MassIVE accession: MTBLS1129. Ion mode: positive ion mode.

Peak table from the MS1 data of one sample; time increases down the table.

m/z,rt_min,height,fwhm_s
472.363,7.99,7.5e3,12
111.020,7.99,5.7e3,31
538.339,7.99,5.3e3,6
516.345,7.99,5.3e3,3
560.417,7.99,3.3e3,13
217.107,7.99,6.4e3,2
229.142,7.99,6.0e3,4
284.298,8.01,1.9e4,2
310.311,8.01,7.0e3,1
382.316,8.01,3.0e3,9
868.546,8.01,6.2e3,38
845.528,8.01,4.8e3,17
329.270,8.01,2.7e3,10
714.505,8.01,2.5e3,10
184.072,8.02,1.5e4,60
913.527,8.02,1.1e4,18
333.278,8.02,9.8e3,2
760.863,8.02,8.8e3,19
389.198,8.02,8.6e3,2
377.241,8.02,5.5e3,3
520.377,8.02,5.4e3,4
865.521,8.02,4.0e3,39
863.512,8.02,4.0e3,31
713.497,8.02,3.2e3,6
745.596,8.02,2.5e3,47
247.167,8.03,4.1e3,15
422.302,8.03,5.0e3,6
814.687,8.03,2.7e3,19
360.323,8.03,2.6e3,6
825.480,8.03,2.5e3,34
740.535,8.03,2.4e3,2
282.277,8.04,2.4e3,16
321.313,8.04,2.4e3,6
166.106,8.04,4.5e3,13
516.388,8.04,4.3e3,3
563.427,8.04,2.5e3,4
538.423,8.05,9.5e3,3
359.240,8.05,4.5e3,8
236.073,8.05,4.1e3,6
824.559,8.05,3.2e3,3
